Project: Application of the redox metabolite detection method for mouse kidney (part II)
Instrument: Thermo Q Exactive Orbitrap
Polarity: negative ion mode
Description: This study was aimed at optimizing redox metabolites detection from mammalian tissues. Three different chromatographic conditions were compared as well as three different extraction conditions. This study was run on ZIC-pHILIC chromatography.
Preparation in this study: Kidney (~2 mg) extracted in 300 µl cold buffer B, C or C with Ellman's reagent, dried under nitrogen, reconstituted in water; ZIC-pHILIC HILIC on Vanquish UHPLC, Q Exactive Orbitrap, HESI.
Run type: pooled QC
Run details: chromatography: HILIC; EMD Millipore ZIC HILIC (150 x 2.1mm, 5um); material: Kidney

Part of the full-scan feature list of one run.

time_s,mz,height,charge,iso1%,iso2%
475,344.976,8.0e4,-,-,-
475,400.110,5.5e4,-,-,-
475,334.047,5.5e4,-,-,-
475,324.130,4.5e4,-,-,-
475,317.016,3.9e4,-,-,-
476,481.023,5.3e4,-,-,-
476,321.044,3.6e5,1,15,-
476,303.058,3.1e5,-,-,-
476,335.042,1.8e5,1,26,-
476,125.900,1.1e5,-,-,-
476,160.098,1.0e5,-,-,-
476,141.017,8.7e4,-,-,-
476,220.007,8.1e4,-,-,-
476,524.987,4.2e4,-,-,-
476,262.976,4.2e4,-,-,-
476,221.155,3.9e4,-,-,-
476,373.063,3.8e4,-,-,-
476,436.924,3.7e4,-,-,-
478,123.902,3.6e5,-,-,-
478,306.052,2.0e5,-,-,-
478,196.075,1.6e5,-,-,-
478,478.096,1.4e5,-,-,-
478,254.698,1.2e5,-,-,-
478,403.556,1.1e5,-,-,-
478,138.020,1.1e5,-,-,-
478,299.062,9.5e4,-,-,-
478,500.078,9.4e4,-,-,-
478,108.004,8.5e4,-,-,-
478,343.052,7.9e4,-,-,-
478,112.988,7.7e4,-,-,-
478,223.028,6.4e4,-,-,-
478,220.119,5.6e4,-,-,-
478,284.268,5.3e4,-,-,-
478,341.019,5.2e4,-,-,-
478,296.135,4.1e4,-,-,-
479,192.988,2.1e5,-,-,-
479,136.863,9.7e4,-,-,-
479,226.000,8.3e4,-,-,-
479,215.033,5.9e4,-,-,-
479,372.949,5.9e4,-,-,-
479,323.079,5.1e4,-,-,-
479,114.936,5.0e4,-,-,-
479,298.914,4.9e4,-,-,-
479,485.019,4.2e4,-,-,-
479,331.029,4.1e4,-,-,-
479,352.069,4.0e4,-,-,-
479,340.203,4.0e4,-,-,-
479,294.993,3.8e4,-,-,-
481,199.982,3.5e5,-,-,-
481,135.024,2.4e5,-,-,-
481,271.067,1.8e5,-,-,-
481,226.012,1.3e5,-,-,-
481,309.064,1.3e5,-,-,-
481,135.023,1.1e5,-,-,-
481,313.024,1.1e5,-,-,-
481,496.992,1.0e5,1,8,-
481,154.963,8.8e4,-,-,-
481,229.997,7.6e4,-,-,-
481,311.062,5.5e4,-,-,-
481,294.052,5.3e4,-,-,-
481,335.991,5.1e4,-,-,-
481,234.158,4.8e4,-,-,-
481,404.058,4.7e4,-,-,-
481,332.125,4.3e4,-,-,-
481,509.017,4.2e4,-,-,-
481,386.973,4.2e4,-,-,-
481,337.058,4.2e4,-,-,-
481,275.041,3.9e4,-,-,-
482,634.991,1.7e5,1,32,-
482,74.007,1.6e5,-,-,-
482,138.968,1.4e5,-,-,-
482,158.119,8.6e4,-,-,-
482,475.010,8.5e4,-,-,-
482,249.034,5.8e4,-,-,-
482,265.011,5.6e4,-,-,-
482,320.092,4.7e4,-,-,-
482,287.125,4.3e4,-,-,-
482,308.067,4.2e4,-,-,-
482,265.164,4.1e4,-,-,-
482,368.158,3.9e4,-,-,-
482,226.039,3.8e4,-,-,-
482,312.909,3.8e4,-,-,-
484,341.147,1.3e5,-,-,-
484,320.998,9.1e4,-,-,-
484,396.932,8.5e4,-,-,-
484,332.916,5.0e4,-,-,-
484,320.983,4.1e4,-,-,-
484,75.009,3.4e5,-,-,-
484,282.055,1.7e5,-,-,-
484,229.959,1.6e5,-,-,-
484,169.087,8.8e4,-,-,-
484,315.985,8.2e4,-,-,-
484,678.956,7.4e4,1,47,16
484,354.947,6.4e4,-,-,-
484,219.012,6.0e4,-,-,-
484,72.993,5.9e4,-,-,-
484,223.798,4.9e4,-,-,-
484,227.002,4.5e4,-,-,-
484,371.047,4.2e4,-,-,-
484,223.134,4.0e4,-,-,-
485,293.049,4.1e5,-,-,-
485,157.012,2.7e5,-,-,-
485,185.969,2.5e5,-,-,-
485,173.093,2.4e5,-,-,-
485,214.996,2.2e5,-,-,-
485,93.035,1.7e5,-,-,-
485,656.973,1.4e5,1,31,-
485,245.114,1.2e5,-,-,-
485,182.988,1.2e5,-,-,-
485,328.060,1.1e5,-,-,-
485,123.999,1.0e5,-,-,-
485,372.911,7.0e4,-,-,-
485,420.965,6.3e4,-,-,-
485,316.061,4.6e4,-,-,-
485,332.147,4.3e4,-,-,-
485,259.130,4.0e4,-,-,-
485,323.043,3.9e4,-,-,-
485,234.158,3.9e4,-,-,-
485,458.033,3.8e4,-,-,-
487,334.992,3.1e5,-,-,-
487,180.991,2.4e5,-,-,-
487,238.007,1.2e5,-,-,-
487,289.037,9.9e4,-,-,-
487,149.097,6.2e4,-,-,-
487,463.012,5.2e4,-,-,-
487,518.974,4.2e4,-,-,-
487,329.062,4.2e4,-,-,-
487,283.056,3.9e4,-,-,-
487,352.069,3.7e4,-,-,-
488,325.095,2.1e5,1,19,-
488,308.995,1.8e5,-,-,-
488,197.004,9.6e4,-,-,-
488,444.937,8.4e4,-,-,-
488,135.045,7.3e4,-,-,-
488,333.995,7.0e4,-,-,-
488,235.121,6.4e4,-,-,-
488,262.976,6.1e4,-,-,-
488,324.099,5.8e4,-,-,-
488,86.000,5.3e4,-,-,-
488,118.041,5.2e4,-,-,-
488,145.123,4.3e4,-,-,-
488,279.036,4.0e4,-,-,-
490,315.057,2.4e5,-,-,-
490,378.966,1.7e5,-,-,-
490,75.045,6.4e4,-,-,-
490,210.983,6.0e4,-,-,-
490,267.025,5.4e4,-,-,-
490,244.998,4.7e4,-,-,-
490,324.057,4.2e4,-,-,-
490,312.168,3.7e4,-,-,-
491,115.004,3.9e5,-,-,-
491,291.036,3.6e5,1,13,-
491,337.041,3.2e5,1,21,-
491,222.992,8.0e4,-,-,-
491,97.004,5.8e4,-,-,-
491,127.999,5.6e4,-,-,-
491,437.026,4.9e4,-,-,-
491,546.958,4.9e4,-,-,-
491,150.002,4.6e4,-,-,-
491,234.158,4.4e4,-,-,-
491,257.925,4.1e4,-,-,-
491,280.207,3.8e4,-,-,-
491,242.015,3.8e4,-,-,-
491,187.098,3.8e4,-,-,-
491,478.913,3.7e4,-,-,-
493,157.037,3.3e5,-,-,-
493,217.048,2.5e5,-,-,-
493,258.921,1.5e5,-,-,-
493,125.900,1.2e5,-,-,-
493,191.039,6.5e4,-,-,-
493,336.057,5.3e4,-,-,-
493,155.072,4.7e4,-,-,-
493,179.019,4.7e4,-,-,-
493,294.994,3.9e4,-,-,-
493,250.980,3.7e4,-,-,-
494,144.006,2.5e5,-,-,-
494,161.009,2.1e5,-,-,-
494,208.010,8.7e4,-,-,-
494,159.066,5.0e4,-,-,-
494,172.970,4.2e4,-,-,-
494,199.098,3.9e4,-,-,-
494,254.221,3.8e4,-,-,-
495,285.536,2.3e5,2,26,-
496,319.031,1.2e5,-,-,-
496,594.063,6.2e4,1,35,-
496,185.082,5.2e4,-,-,-
496,98.025,4.9e4,-,-,-
496,131.071,3.9e4,-,-,-
496,116.035,3.9e4,-,-,-
496,122.033,3.8e4,-,-,-
497,295.885,2.1e5,1,8,-
497,88.004,1.5e5,-,-,-
497,88.040,1.3e5,-,-,-
497,276.932,7.8e4,-,-,-
497,145.051,7.2e4,-,-,-
497,320.896,7.1e4,1,27,-
497,317.109,5.9e4,-,-,-
497,157.051,5.5e4,-,-,-
497,382.063,5.4e4,-,-,-
497,127.897,5.4e4,-,-,-
497,203.989,5.4e4,-,-,-
497,372.124,4.5e4,-,-,-
497,243.981,4.4e4,-,-,-
497,300.969,4.4e4,-,-,-
497,183.103,4.3e4,-,-,-
499,219.045,8.8e4,-,-,-
499,199.001,6.4e4,-,-,-
499,218.031,6.2e4,-,-,-
499,184.968,6.1e4,-,-,-
499,336.899,5.1e4,-,-,-
499,160.949,4.6e4,-,-,-
500,297.883,1.5e5,-,-,-
500,198.954,1.3e5,-,-,-
500,204.913,1.2e5,-,-,-
500,294.904,8.6e4,-,-,-
500,94.977,5.4e4,-,-,-
500,114.936,4.4e4,-,-,-
500,363.023,4.2e4,-,-,-
500,237.029,4.0e4,-,-,-
501,285.046,1.1e5,-,-,-
502,203.054,3.4e5,-,-,-
502,173.958,1.3e5,-,-,-
502,298.914,9.1e4,-,-,-
502,138.942,6.8e4,-,-,-
502,334.896,6.4e4,-,-,-
502,371.137,6.1e4,-,-,-
502,226.039,6.1e4,-,-,-
502,309.018,5.8e4,-,-,-
502,116.929,5.6e4,-,-,-
502,154.015,5.0e4,-,-,-
502,207.068,4.7e4,-,-,-
502,194.082,4.0e4,-,-,-
502,187.098,4.0e4,-,-,-
502,331.000,3.9e4,-,-,-
502,194.906,3.8e4,-,-,-
503,154.947,2.2e5,-,-,-
503,243.046,1.4e5,-,-,-
503,288.120,1.0e5,-,-,-
503,381.981,6.6e4,-,-,-
503,220.936,6.1e4,-,-,-
503,114.020,5.7e4,-,-,-
503,244.067,5.1e4,-,-,-
503,320.092,4.4e4,-,-,-
503,355.089,4.3e4,-,-,-
503,259.011,3.9e4,-,-,-
504,394.965,2.0e5,1,20,10
505,142.999,2.5e5,-,-,-
505,96.977,2.1e5,-,-,-
505,328.879,7.1e4,-,-,-
505,305.052,6.5e4,-,-,-
505,166.957,5.8e4,-,-,-
505,310.878,4.9e4,-,-,-
505,180.958,4.6e4,-,-,-
505,110.025,4.3e4,-,-,-
505,275.041,4.2e4,-,-,-
505,360.888,3.7e4,-,-,-
505,317.063,3.7e4,-,-,-
506,188.939,3.2e5,-,-,-
506,228.932,2.6e5,-,-,-
506,206.950,1.4e5,-,-,-
506,174.955,9.0e4,-,-,-
506,162.960,7.5e4,-,-,-
506,163.062,7.3e4,-,-,-
506,103.040,4.7e4,-,-,-
506,376.137,4.7e4,-,-,-
506,371.019,4.1e4,-,-,-
508,156.943,2.4e5,-,-,-
508,222.915,1.8e5,-,-,-
508,140.978,1.5e5,-,-,-
508,232.925,1.4e5,-,-,-
508,262.907,9.9e4,-,-,-
508,244.906,8.7e4,-,-,-
508,194.940,7.1e4,-,-,-
508,235.954,5.5e4,-,-,-
508,284.125,5.4e4,-,-,-
508,155.994,5.1e4,-,-,-
508,170.997,5.0e4,-,-,-
508,140.966,4.9e4,-,-,-
508,159.066,4.8e4,-,-,-
508,280.903,4.1e4,-,-,-
508,237.883,4.0e4,-,-,-
509,313.931,3.7e4,-,-,-
509,96.985,7.7e4,-,-,-
509,369.121,5.0e4,-,-,-
509,213.186,4.7e4,-,-,-
509,74.991,4.6e4,-,-,-
509,268.924,4.3e4,-,-,-
511,111.009,2.9e5,-,-,-
511,169.014,1.1e5,-,-,-
511,238.128,4.2e4,-,-,-
511,221.182,4.1e4,-,-,-
511,250.948,3.9e4,-,-,-
512,328.964,4.6e4,-,-,-
512,142.999,3.3e5,-,-,-
512,103.999,2.4e5,-,-,-
512,328.925,6.9e4,-,-,-
512,246.930,4.2e4,-,-,-
514,182.010,6.1e4,-,-,-
514,298.990,5.1e4,-,-,-
514,201.052,4.7e4,-,-,-
514,140.988,4.6e4,-,-,-
514,200.174,4.5e4,-,-,-
514,194.991,3.7e4,-,-,-
515,83.014,9.3e4,-,-,-
515,125.900,6.4e4,-,-,-
515,94.984,6.2e4,-,-,-
515,294.135,5.2e4,-,-,-
515,169.087,5.0e4,-,-,-
515,458.903,4.8e4,-,-,-
515,228.205,4.0e4,-,-,-
517,141.980,2.6e5,-,-,-
517,96.977,2.5e5,-,-,-
517,236.005,1.7e5,1,10,-
517,308.099,1.4e5,-,-,-
517,162.960,9.3e4,-,-,-
517,146.046,6.4e4,-,-,-
517,152.981,6.0e4,-,-,-
517,166.023,6.0e4,-,-,-
517,88.988,5.3e4,-,-,-
517,99.045,5.2e4,-,-,-
517,140.984,5.1e4,-,-,-
517,401.058,5.0e4,-,-,-
517,127.076,4.5e4,-,-,-
517,312.172,4.2e4,-,-,-
517,117.056,4.0e4,-,-,-
518,99.009,2.5e5,-,-,-
518,189.088,1.0e5,-,-,-
518,203.104,8.0e4,-,-,-
518,239.140,8.0e4,-,-,-
518,154.087,5.3e4,-,-,-
518,193.072,4.9e4,-,-,-
518,360.123,4.3e4,-,-,-
518,354.076,4.3e4,-,-,-
518,370.100,3.9e4,-,-,-
518,485.203,3.7e4,-,-,-
520,105.936,1.6e5,-,-,-
520,174.013,6.6e4,-,-,-
520,145.123,5.4e4,-,-,-
520,193.024,5.0e4,-,-,-
520,343.089,3.8e4,-,-,-
520,97.030,3.7e4,-,-,-
521,387.078,7.1e4,-,-,-
521,111.009,3.5e5,-,-,-
521,142.999,3.1e5,-,-,-
521,283.030,3.0e5,-,-,-
521,242.052,2.5e5,1,11,-
521,310.078,2.0e5,-,-,-
521,153.017,1.4e5,-,-,-
521,383.986,1.1e5,-,-,-
521,292.067,9.2e4,-,-,-
521,318.131,9.1e4,-,-,-
521,282.034,8.8e4,1,32,-
521,463.093,6.7e4,-,-,-
521,205.053,6.1e4,-,-,-
521,245.012,5.6e4,-,-,-
521,255.019,5.6e4,-,-,-
521,406.903,5.0e4,-,-,-
521,149.097,4.9e4,-,-,-
521,123.061,4.5e4,-,-,-
521,299.025,4.4e4,-,-,-
521,241.145,4.4e4,-,-,-
521,218.950,4.1e4,-,-,-
522,439.149,3.5e5,1,29,-
522,348.025,9.6e4,-,-,-
523,361.007,1.6e5,1,11,-
523,112.986,1.3e5,-,-,-
523,83.013,1.1e5,-,-,-
523,149.046,9.5e4,-,-,-
523,366.109,8.9e4,-,-,-
523,125.900,8.1e4,-,-,-
523,357.068,7.8e4,-,-,-
523,197.055,7.2e4,-,-,-
523,219.070,7.0e4,-,-,-
523,368.109,6.4e4,-,-,-
523,292.016,4.9e4,-,-,-
523,429.152,4.7e4,-,-,-
523,223.028,4.4e4,-,-,-
523,353.993,3.8e4,-,-,-
523,127.040,3.8e4,-,-,-
523,229.958,3.8e4,-,-,-
524,161.046,3.5e5,-,-,-
524,353.073,2.8e5,-,-,-
524,143.035,2.7e5,-,-,-
524,359.120,2.3e5,-,-,-
524,141.017,2.1e5,-,-,-
524,217.029,1.9e5,-,-,-
524,334.126,1.2e5,1,16,-
524,176.044,9.4e4,-,-,-
524,94.993,9.3e4,-,-,-
524,107.934,8.7e4,-,-,-
524,74.994,7.5e4,-,-,-
524,307.084,6.2e4,-,-,-
524,216.036,6.1e4,-,-,-
524,391.001,5.3e4,-,-,-
524,239.023,4.0e4,-,-,-
524,280.207,4.0e4,-,-,-
524,288.120,4.0e4,-,-,-
524,269.014,4.0e4,-,-,-
524,417.188,3.9e4,-,-,-
525,353.054,4.2e5,1,11,-
